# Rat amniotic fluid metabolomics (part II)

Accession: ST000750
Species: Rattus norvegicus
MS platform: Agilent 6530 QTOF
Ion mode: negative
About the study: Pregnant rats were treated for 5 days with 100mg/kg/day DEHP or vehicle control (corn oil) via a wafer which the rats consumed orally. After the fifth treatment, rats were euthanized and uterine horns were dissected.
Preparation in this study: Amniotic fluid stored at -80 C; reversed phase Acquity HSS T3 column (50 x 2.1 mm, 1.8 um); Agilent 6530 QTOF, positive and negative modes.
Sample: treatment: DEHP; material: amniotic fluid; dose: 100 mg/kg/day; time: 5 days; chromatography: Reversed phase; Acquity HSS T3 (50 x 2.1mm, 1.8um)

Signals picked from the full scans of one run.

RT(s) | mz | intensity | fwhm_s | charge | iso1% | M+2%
31 | 789.097 | 4.1e3 | 2 | - | - | -
32 | 248.960 | 1.9e5 | 3 | 1 | 5 | 2
32 | 316.948 | 1.6e5 | 3 | 1 | 6 | 2
32 | 384.936 | 1.1e5 | 2 | 1 | 7 | -
32 | 452.923 | 1.1e5 | 2 | 1 | 8 | -
32 | 520.911 | 9.9e4 | 2 | 1 | 10 | 4
32 | 588.899 | 9.4e4 | 2 | 1 | 11 | 4
32 | 180.972 | 7.1e4 | 3 | 1 | 4 | -
32 | 656.886 | 5.7e4 | 2 | 1 | 11 | -
32 | 724.874 | 4.5e4 | 2 | - | - | -
32 | 792.861 | 3.3e4 | 2 | - | - | -
32 | 349.060 | 3.2e4 | 3 | 1 | 11 | -
32 | 688.998 | 2.9e4 | 3 | - | - | -
32 | 417.048 | 2.8e4 | 3 | 1 | 13 | -
32 | 621.011 | 2.7e4 | 3 | - | - | -
32 | 485.036 | 2.5e4 | 3 | 1 | 15 | -
32 | 553.023 | 2.5e4 | 3 | 1 | 15 | -
32 | 756.986 | 2.0e4 | 2 | - | - | -
32 | 824.972 | 1.5e4 | 3 | - | - | -
32 | 604.873 | 9.9e3 | 2 | - | - | -
32 | 536.885 | 9.7e3 | 2 | - | - | -
32 | 468.897 | 7.5e3 | 2 | - | - | -
32 | 400.909 | 5.9e3 | 2 | - | - | -
32 | 199.069 | 5.8e3 | 4 | - | - | -
32 | 332.922 | 4.9e3 | 2 | - | - | -
32 | 112.986 | 3.5e5 | 3 | 1 | 2 | -
32 | 281.073 | 3.0e4 | 4 | 1 | 10 | -
32 | 390.891 | 1.8e4 | 2 | - | - | -
33 | 306.919 | 5.1e4 | 2 | - | - | -
33 | 238.931 | 5.0e4 | 2 | - | - | -
33 | 510.881 | 2.3e4 | 2 | - | - | -
33 | 308.916 | 1.7e4 | 3 | - | - | -
33 | 240.928 | 1.7e4 | 2 | - | - | -
33 | 376.904 | 1.0e4 | 4 | - | - | -
33 | 427.166 | 5.8e3 | 4 | - | - | -
33 | 339.031 | 5.8e3 | 3 | - | - | -
33 | 213.085 | 9.1e4 | 4 | 1 | 9 | -
33 | 102.957 | 5.9e4 | 2 | - | - | -
33 | 286.861 | 3.2e4 | 3 | - | - | -
33 | 288.858 | 3.0e4 | 3 | - | - | -
33 | 228.902 | 2.6e4 | 2 | - | - | -
33 | 104.954 | 1.9e4 | 2 | - | - | -
33 | 230.899 | 1.7e4 | 2 | - | - | -
33 | 313.184 | 1.6e4 | 2 | - | - | -
33 | 354.848 | 1.3e4 | 2 | - | - | -
33 | 170.944 | 1.3e4 | 2 | - | - | -
33 | 356.845 | 1.2e4 | 2 | - | - | -
33 | 290.855 | 9.5e3 | 3 | - | - | -
33 | 482.791 | 9.0e3 | 2 | - | - | -
33 | 381.172 | 7.9e3 | 2 | - | - | -
33 | 472.762 | 7.7e3 | 3 | - | - | -
33 | 160.914 | 7.1e3 | 3 | - | - | -
33 | 608.736 | 6.2e3 | 2 | - | - | -
33 | 412.807 | 6.1e3 | 3 | - | - | -
33 | 480.793 | 6.0e3 | 2 | - | - | -
33 | 540.747 | 5.7e3 | 2 | - | - | -
33 | 449.160 | 5.6e3 | 3 | - | - | -
33 | 96.922 | 5.5e3 | 3 | - | - | -
33 | 359.176 | 4.9e3 | 2 | - | - | -
34 | 92.928 | 5.0e4 | 3 | - | - | -
34 | 145.097 | 3.3e4 | 3 | 1 | 9 | -
34 | 94.925 | 3.3e4 | 3 | - | - | -
34 | 278.829 | 2.9e4 | 3 | - | - | -
34 | 276.832 | 2.2e4 | 3 | - | - | -
34 | 218.873 | 1.5e4 | 3 | - | - | -
34 | 220.871 | 1.4e4 | 3 | - | - | -
34 | 280.826 | 1.3e4 | 3 | - | - | -
34 | 150.886 | 1.3e4 | 2 | - | - | -
34 | 152.883 | 1.1e4 | 2 | - | - | -
34 | 336.787 | 9.5e3 | 2 | - | - | -
34 | 344.819 | 8.5e3 | 3 | - | - | -
34 | 208.845 | 7.4e3 | 2 | - | - | -
34 | 338.785 | 7.0e3 | 2 | - | - | -
34 | 580.647 | 6.0e3 | 2 | - | - | -
34 | 454.701 | 5.2e3 | 2 | - | - | -
34 | 578.651 | 5.1e3 | 2 | - | - | -
34 | 570.619 | 4.9e3 | 2 | - | - | -
34 | 272.794 | 4.7e3 | 2 | - | - | -
34 | 394.746 | 4.1e3 | 2 | - | - | -
34 | 268.800 | 2.3e4 | 2 | - | - | -
34 | 154.062 | 1.8e4 | 2 | - | - | -
34 | 266.803 | 1.5e4 | 2 | - | - | -
34 | 270.797 | 1.5e4 | 2 | - | - | -
34 | 210.841 | 9.4e3 | 2 | - | - | -
34 | 326.759 | 6.1e3 | 2 | - | - | -
34 | 222.048 | 5.5e3 | 3 | - | - | -
34 | 172.022 | 5.0e3 | 2 | - | - | -
34 | 212.839 | 4.8e3 | 2 | - | - | -
34 | 452.704 | 4.6e3 | 2 | - | - | -
34 | 328.756 | 4.2e3 | 2 | - | - | -
38 | 256.973 | 9.3e3 | 2 | - | - | -
38 | 371.984 | 8.9e3 | 3 | - | - | -
39 | 179.056 | 5.6e4 | 3 | 1 | 7 | 3
39 | 199.038 | 1.7e5 | 3 | 1 | 7 | 32
39 | 133.014 | 9.0e4 | 3 | 1 | 5 | -
39 | 149.046 | 3.1e4 | 3 | 1 | 7 | -
39 | 146.047 | 2.6e4 | 2 | - | - | -
39 | 155.010 | 2.5e4 | 3 | 1 | 9 | -
39 | 539.141 | 1.5e4 | 3 | - | - | -
39 | 98.949 | 1.4e4 | 3 | - | - | -
39 | 167.021 | 1.3e4 | 3 | - | - | -
39 | 347.076 | 1.2e4 | 3 | - | - | -
39 | 269.056 | 1.1e4 | 3 | 1 | 15 | -
39 | 173.094 | 1.0e4 | 3 | - | - | -
39 | 229.048 | 7.9e3 | 3 | - | - | -
39 | 254.983 | 5.7e3 | 3 | - | - | -
39 | 131.046 | 5.7e3 | 3 | - | - | -
39 | 597.099 | 5.6e3 | 3 | - | - | -
39 | 115.004 | 5.1e3 | 3 | - | - | -
39 | 541.139 | 5.1e3 | 3 | - | - | -
39 | 100.947 | 5.0e3 | 3 | - | - | -
39 | 190.972 | 4.7e3 | 2 | - | - | -
39 | 231.049 | 4.4e3 | 5 | - | - | -
39 | 349.073 | 4.2e3 | 2 | - | - | -
40 | 119.035 | 3.7e4 | 3 | 1 | 6 | -
40 | 144.031 | 1.9e4 | 3 | - | - | -
40 | 126.020 | 6.8e3 | 4 | - | - | -
40 | 111.020 | 6.0e3 | 2 | - | - | -
40 | 112.041 | 2.4e4 | 3 | - | - | -
40 | 190.019 | 1.8e4 | 3 | - | - | -
40 | 247.978 | 6.5e3 | 3 | - | - | -
40 | 163.060 | 6.3e3 | 3 | - | - | -
41 | 105.020 | 3.4e4 | 3 | - | - | -
41 | 144.967 | 1.8e4 | 3 | - | - | -
41 | 87.010 | 1.8e4 | 4 | - | - | -
41 | 140.996 | 1.1e4 | 3 | - | - | -
41 | 116.035 | 4.5e3 | 3 | - | - | -
41 | 204.924 | 4.4e3 | 3 | - | - | -
41 | 145.015 | 8.2e4 | 3 | - | - | -
41 | 101.025 | 1.5e4 | 3 | 1 | 7 | -
41 | 146.966 | 6.3e3 | 2 | - | - | -
42 | 175.026 | 1.7e4 | 3 | - | - | -
42 | 174.041 | 1.6e4 | 3 | - | - | -
42 | 191.020 | 6.1e5 | 4 | 1 | 6 | 2
42 | 197.808 | 8.6e4 | 6 | 1 | 3 | 48
42 | 195.811 | 7.0e4 | 6 | 1 | 3 | -
42 | 248.978 | 6.4e4 | 3 | 1 | 8 | 35
42 | 270.960 | 3.9e4 | 4 | 1 | 8 | 37
42 | 328.919 | 2.3e4 | 3 | - | - | -
42 | 111.009 | 1.6e4 | 3 | - | - | -
42 | 330.916 | 1.3e4 | 3 | - | - | -
42 | 388.876 | 1.0e4 | 3 | 1 | 9 | 30
42 | 386.878 | 1.0e4 | 4 | - | - | -
42 | 201.802 | 9.0e3 | 6 | - | - | -
42 | 306.937 | 8.1e3 | 3 | - | - | -
42 | 308.933 | 6.2e3 | 3 | - | - | -
42 | 359.028 | 4.9e3 | 3 | - | - | -
42 | 193.815 | 4.1e3 | 6 | - | - | -
42 | 213.001 | 4.0e3 | 2 | - | - | -
43 | 405.030 | 4.6e4 | 2 | 1 | 15 | 4
43 | 427.011 | 2.9e4 | 3 | 1 | 14 | -
43 | 448.993 | 2.0e4 | 3 | 1 | 14 | -
43 | 506.952 | 8.4e3 | 3 | - | - | -
43 | 641.020 | 7.6e3 | 2 | - | - | -
43 | 619.039 | 6.6e3 | 2 | - | - | -
43 | 663.002 | 5.2e3 | 2 | - | - | -
43 | 564.912 | 4.4e3 | 2 | - | - | -
44 | 260.023 | 8.1e3 | 4 | - | - | -
45 | 147.029 | 8.1e3 | 3 | - | - | -
45 | 982.989 | 6.9e3 | 2 | - | - | -
45 | 129.019 | 8.3e3 | 4 | - | - | -
46 | 148.042 | 9.9e3 | 4 | - | - | -
47 | 166.015 | 9.8e3 | 4 | - | - | -
47 | 204.941 | 6.9e3 | 3 | - | - | -
47 | 213.888 | 6.7e3 | 2 | - | - | -
47 | 215.885 | 4.0e3 | 3 | - | - | -
47 | 206.940 | 4.0e3 | 3 | - | - | -
48 | 146.982 | 6.3e4 | 4 | 1 | 4 | 34
48 | 267.071 | 4.4e3 | 3 | - | - | -
48 | 328.106 | 4.3e3 | 3 | - | - | -
48 | 201.038 | 1.2e5 | 4 | 1 | 7 | -
48 | 125.001 | 2.9e4 | 4 | - | - | -
48 | 269.087 | 2.8e4 | 4 | - | - | -
48 | 258.996 | 1.5e4 | 3 | - | - | -
48 | 313.051 | 1.3e4 | 4 | - | - | -
48 | 126.998 | 1.1e4 | 4 | - | - | -
48 | 260.994 | 6.2e3 | 3 | - | - | -
48 | 269.026 | 4.4e3 | 3 | - | - | -
48 | 371.010 | 4.1e3 | 5 | - | - | -
49 | 89.025 | 6.5e5 | 4 | 1 | 3 | 1
49 | 187.042 | 1.1e5 | 4 | 1 | 8 | 2
49 | 179.056 | 4.1e4 | 4 | 1 | 8 | -
49 | 186.043 | 2.8e4 | 3 | - | - | -
49 | 155.009 | 7.0e3 | 5 | - | - | -
49 | 307.035 | 6.3e3 | 4 | - | - | -
49 | 144.030 | 7.0e3 | 6 | - | - | -
50 | 308.098 | 2.7e4 | 6 | - | - | -
50 | 298.007 | 7.7e3 | 5 | - | - | -
50 | 352.062 | 6.4e3 | 5 | 1 | 19 | -
50 | 240.049 | 4.4e4 | 5 | 1 | 10 | -
50 | 218.066 | 1.7e4 | 4 | 1 | 11 | -
50 | 173.009 | 1.3e4 | 5 | - | - | -
50 | 247.986 | 9.8e3 | 4 | - | - | -
50 | 146.046 | 7.6e3 | 5 | - | - | -
50 | 391.073 | 6.3e3 | 3 | 1 | 19 | -
50 | 290.874 | 4.3e3 | 3 | - | - | -
51 | 128.035 | 8.6e5 | 4 | 1 | 5 | 1
51 | 257.078 | 6.6e4 | 3 | 1 | 12 | -
51 | 279.059 | 6.0e4 | 3 | 1 | 12 | -
51 | 185.994 | 4.3e4 | 4 | - | - | -
51 | 164.012 | 2.4e4 | 4 | - | - | -
51 | 337.019 | 1.6e4 | 3 | - | - | -
51 | 187.991 | 1.4e4 | 5 | 1 | 9 | -
51 | 166.010 | 9.9e3 | 3 | - | - | -
51 | 430.085 | 9.7e3 | 3 | 1 | 24 | -
51 | 394.977 | 6.9e3 | 3 | 1 | 16 | 67
51 | 339.016 | 6.3e3 | 3 | - | - | -
51 | 488.043 | 4.9e3 | 3 | 1 | 26 | 40
51 | 288.878 | 4.3e3 | 2 | - | - | -
51 | 399.006 | 4.2e3 | 4 | - | - | -
51 | 112.986 | 1.4e4 | 7 | - | - | -
52 | 116.071 | 7.8e3 | 5 | - | - | -
52 | 372.104 | 7.7e3 | 6 | 1 | 17 | -
52 | 112.040 | 5.8e3 | 6 | - | - | -
52 | 101.024 | 4.2e3 | 8 | - | - | -
53 | 145.015 | 2.0e4 | 6 | - | - | -
53 | 145.053 | 5.0e3 | 4 | - | - | -
54 | 243.061 | 6.5e3 | 4 | - | - | -
54 | 180.066 | 1.9e4 | 6 | 1 | 11 | 3
54 | 157.012 | 1.2e4 | 7 | - | - | -
54 | 216.039 | 5.9e3 | 6 | - | - | -
55 | 148.043 | 1.7e4 | 7 | - | - | -
55 | 281.044 | 4.7e3 | 4 | - | - | -
57 | 189.040 | 1.3e5 | 4 | 1 | 8 | -
57 | 115.004 | 3.4e4 | 3 | - | - | -
57 | 205.036 | 8.5e3 | 3 | - | - | -
57 | 227.017 | 4.0e3 | 3 | - | - | -
57 | 201.038 | 1.0e5 | 3 | 1 | 8 | -
57 | 186.044 | 1.3e4 | 3 | - | - | -
57 | 160.061 | 1.3e4 | 3 | - | - | -
58 | 89.025 | 3.8e5 | 3 | 1 | 3 | 1
58 | 187.042 | 5.3e4 | 3 | 1 | 8 | -
58 | 179.056 | 2.8e4 | 3 | - | - | -
58 | 125.001 | 1.2e4 | 3 | - | - | -
58 | 208.973 | 1.0e4 | 6 | - | - | -
58 | 133.050 | 5.2e3 | 3 | - | - | -
58 | 350.039 | 4.1e3 | 6 | - | - | -
59 | 133.013 | 5.5e3 | 3 | - | - | -
59 | 88.990 | 2.5e5 | 3 | - | - | -
59 | 118.998 | 4.4e3 | 4 | - | - | -
61 | 303.034 | 1.5e4 | 4 | - | - | -
61 | 157.011 | 1.1e4 | 10 | - | - | -
61 | 111.008 | 8.0e3 | 3 | - | - | -
61 | 173.008 | 4.9e3 | 15 | - | - | -
61 | 191.019 | 2.6e5 | 3 | 1 | 7 | 2
61 | 248.978 | 1.4e4 | 4 | 1 | 9 | 37
61 | 405.029 | 1.2e4 | 3 | 1 | 19 | -
61 | 310.968 | 9.2e3 | 4 | 1 | 11 | -
61 | 270.960 | 6.2e3 | 4 | - | - | -
61 | 427.010 | 5.7e3 | 3 | - | - | -
62 | 332.950 | 4.5e3 | 5 | - | - | -
62 | 288.986 | 4.3e3 | 5 | - | - | -
64 | 229.032 | 5.3e3 | 4 | - | - | -
64 | 129.020 | 6.5e3 | 4 | - | - | -
64 | 73.030 | 6.2e3 | 4 | - | - | -
65 | 117.019 | 8.0e4 | 5 | 1 | 5 | -
65 | 174.976 | 7.9e3 | 4 | - | - | -
65 | 236.967 | 5.4e3 | 5 | - | - | -
66 | 238.032 | 5.9e3 | 9 | - | - | -
67 | 279.038 | 1.4e4 | 8 | - | - | -
71 | 128.035 | 2.6e5 | 4 | 1 | 6 | -
71 | 279.054 | 2.4e4 | 2 | - | - | -
71 | 185.993 | 1.6e4 | 5 | 1 | 7 | 33
71 | 247.984 | 1.3e4 | 5 | - | - | -
71 | 240.044 | 6.9e3 | 5 | - | - | -
71 | 308.098 | 5.9e3 | 7 | 1 | 23 | -
71 | 257.078 | 1.5e4 | 4 | 1 | 13 | 4
71 | 196.022 | 1.1e4 | 5 | 1 | 14 | -
71 | 331.093 | 6.1e3 | 6 | 1 | 18 | -
71 | 164.012 | 5.9e3 | 5 | - | - | -
72 | 372.105 | 1.1e4 | 6 | 1 | 19 | -
74 | 130.051 | 1.7e4 | 4 | 1 | 9 | -
74 | 115.003 | 7.0e3 | 5 | - | - | -
75 | 160.061 | 7.3e3 | 4 | - | - | -
75 | 151.026 | 1.5e4 | 6 | 1 | 10 | -
75 | 155.014 | 5.0e3 | 6 | - | - | -
77 | 248.053 | 1.8e4 | 9 | 1 | 14 | 3
77 | 204.087 | 9.7e3 | 4 | 1 | 13 | -
78 | 180.066 | 1.9e5 | 5 | 1 | 10 | 1
78 | 117.019 | 8.1e4 | 4 | 1 | 5 | -
78 | 383.122 | 4.0e4 | 4 | 1 | 20 | 4
78 | 238.026 | 2.1e4 | 7 | 1 | 11 | 38
78 | 424.136 | 1.6e4 | 4 | 1 | 25 | 5
78 | 300.015 | 1.0e4 | 6 | - | - | -
78 | 216.043 | 9.6e3 | 6 | - | - | -
78 | 361.134 | 8.2e3 | 4 | - | - | -
78 | 441.081 | 6.4e3 | 5 | 1 | 26 | 42
78 | 73.030 | 5.6e3 | 4 | - | - | -
78 | 320.074 | 5.0e3 | 4 | - | - | -
78 | 320.076 | 4.8e3 | 4 | - | - | -
79 | 279.039 | 6.8e4 | 8 | 1 | 11 | 32
81 | 243.062 | 1.1e4 | 6 | 1 | 14 | -
81 | 147.066 | 1.0e4 | 5 | - | - | -
81 | 161.044 | 8.8e3 | 5 | 1 | 9 | -
81 | 260.026 | 8.0e3 | 4 | 1 | 15 | 8
81 | 289.067 | 6.2e3 | 5 | - | - | -
81 | 189.040 | 4.3e4 | 5 | - | - | -
81 | 333.096 | 5.6e3 | 4 | - | - | -
81 | 190.051 | 4.2e3 | 6 | - | - | -
84 | 222.988 | 5.1e3 | 5 | - | - | -
85 | 160.999 | 6.5e3 | 11 | - | - | -
86 | 133.050 | 4.1e3 | 6 | - | - | -
87 | 160.842 | 4.6e3 | 16 | - | - | -
87 | 188.002 | 4.3e3 | 8 | - | - | -
87 | 215.035 | 2.3e4 | 14 | 1 | 8 | 35
88 | 179.055 | 8.8e3 | 13 | - | - | -
88 | 255.960 | 5.2e3 | 13 | - | - | -
88 | 234.098 | 4.1e3 | 5 | - | - | -
88 | 130.087 | 1.6e5 | 9 | 1 | 7 | -
88 | 547.329 | 2.8e4 | 9 | 1 | 29 | 6
88 | 198.074 | 2.4e4 | 11 | - | - | -
88 | 576.283 | 1.9e4 | 9 | 1 | 30 | -
88 | 462.240 | 1.5e4 | 9 | 1 | 25 | 6
88 | 491.193 | 7.2e3 | 9 | 1 | 26 | -
88 | 188.045 | 6.7e3 | 11 | - | - | -
88 | 310.150 | 6.2e3 | 9 | - | - | -
88 | 226.074 | 6.0e3 | 10 | - | - | -
88 | 351.078 | 4.2e3 | 11 | - | - | -
89 | 253.092 | 4.8e3 | 5 | - | - | -
89 | 250.030 | 4.5e3 | 12 | - | - | -
89 | 225.060 | 4.2e3 | 12 | - | - | -
92 | 266.060 | 4.3e3 | 11 | - | - | -
93 | 204.087 | 1.2e4 | 4 | 1 | 11 | -
93 | 283.162 | 6.2e3 | 10 | - | - | -
93 | 260.045 | 5.7e3 | 12 | 1 | 14 | 7
94 | 147.066 | 1.3e4 | 5 | - | - | -
94 | 273.072 | 4.9e3 | 12 | - | - | -
94 | 389.187 | 5.4e3 | 11 | 1 | 22 | -
95 | 256.115 | 4.5e3 | 14 | - | - | -
95 | 171.027 | 1.2e4 | 15 | - | - | -
95 | 103.040 | 1.2e4 | 9 | 1 | 6 | -
95 | 144.066 | 5.2e3 | 5 | - | - | -
96 | 263.044 | 1.3e4 | 19 | 1 | 15 | 35
99 | 96.960 | 4.8e3 | 61 | - | - | -
99 | 129.060 | 6.1e4 | 9 | - | - | -
102 | 164.943 | 7.0e3 | 46 | - | - | -
105 | 304.063 | 7.8e3 | 8 | - | - | -
105 | 370.137 | 7.0e3 | 5 | 1 | 22 | -
105 | 312.095 | 5.8e3 | 8 | - | - | -
106 | 302.066 | 2.2e4 | 7 | - | - | -
106 | 145.051 | 7.3e3 | 6 | - | - | -
109 | 267.073 | 1.5e4 | 5 | 1 | 12 | -
110 | 160.043 | 3.2e4 | 7 | 1 | 13 | 5
111 | 228.031 | 7.3e3 | 7 | 1 | 11 | -
111 | 218.003 | 4.3e3 | 7 | - | - | -
123 | 215.033 | 6.7e3 | 38 | - | - | -
124 | 145.051 | 5.7e3 | 5 | 1 | 10 | -
128 | 245.114 | 5.5e3 | 7 | 1 | 17 | -
128 | 116.045 | 5.4e3 | 15 | - | - | -
130 | 207.076 | 7.8e3 | 8 | 1 | 13 | -
130 | 172.998 | 4.4e3 | 16 | - | - | -
131 | 115.040 | 8.7e4 | 15 | - | - | -
133 | 183.027 | 9.1e3 | 15 | 1 | 8 | -
135 | 365.135 | 7.7e3 | 12 | 1 | 26 | -
141 | 174.956 | 1.2e4 | 46 | - | - | -
145 | 188.093 | 5.8e3 | 4 | - | - | -
145 | 309.109 | 4.5e3 | 8 | 1 | 22 | -
146 | 300.046 | 5.7e3 | 10 | - | - | -
146 | 419.048 | 5.4e3 | 9 | - | - | -
147 | 445.120 | 5.1e3 | 9 | - | - | -
147 | 245.114 | 6.2e3 | 4 | 1 | 15 | -
148 | 188.986 | 9.4e4 | 6 | 1 | 8 | 6
148 | 222.030 | 1.3e4 | 10 | 1 | 13 | -
148 | 284.014 | 5.5e3 | 10 | - | - | -
148 | 548.148 | 4.4e3 | 8 | - | - | -
148 | 547.142 | 4.2e3 | 7 | - | - | -
148 | 232.059 | 5.5e4 | 9 | 1 | 12 | -
148 | 712.221 | 5.1e4 | 7 | 1 | 40 | 11
148 | 260.059 | 1.2e4 | 9 | 1 | 19 | -
148 | 583.117 | 5.9e3 | 7 | 1 | 34 | 33
149 | 164.072 | 5.9e5 | 7 | 1 | 9 | 1
149 | 683.268 | 7.5e4 | 7 | 1 | 39 | 10
149 | 351.133 | 3.6e4 | 8 | 1 | 22 | 4
149 | 564.194 | 2.7e4 | 8 | 1 | 32 | 8
149 | 413.103 | 1.3e4 | 8 | 1 | 22 | 6
149 | 419.118 | 1.0e4 | 8 | 1 | 22 | 9
149 | 593.147 | 6.0e3 | 7 | 1 | 37 | 12
149 | 147.042 | 5.8e3 | 5 | 1 | 15 | -
149 | 532.176 | 5.6e3 | 7 | 1 | 32 | 11
149 | 329.150 | 5.5e3 | 6 | 1 | 19 | -
149 | 344.134 | 5.2e3 | 9 | - | - | -
149 | 538.193 | 5.0e3 | 7 | 1 | 34 | -
149 | 600.164 | 4.2e3 | 8 | 1 | 34 | 11
149 | 129.020 | 4.1e3 | 12 | - | - | -
149 | 224.028 | 4.8e3 | 10 | - | - | -
150 | 117.056 | 8.3e3 | 6 | 1 | 9 | -
151 | 294.030 | 9.5e3 | 11 | 1 | 18 | -
164 | 287.088 | 5.5e3 | 7 | 1 | 13 | -
165 | 277.059 | 9.8e3 | 7 | 1 | 12 | 32
168 | 309.109 | 5.2e3 | 4 | 1 | 24 | -
169 | 242.943 | 4.2e3 | 36 | - | - | -
170 | 165.033 | 5.3e3 | 9 | - | - | -
171 | 174.956 | 1.4e4 | 28 | - | - | -
173 | 117.056 | 1.1e4 | 13 | 1 | 7 | -
179 | 172.991 | 6.5e4 | 6 | 1 | 7 | -
191 | 354.078 | 6.3e3 | 20 | 1 | 16 | -
196 | 338.048 | 5.0e3 | 15 | - | - | -
196 | 286.091 | 4.2e4 | 16 | 1 | 13 | 3
196 | 88.041 | 6.4e3 | 12 | - | - | -
196 | 527.181 | 5.3e3 | 13 | 1 | 31 | -
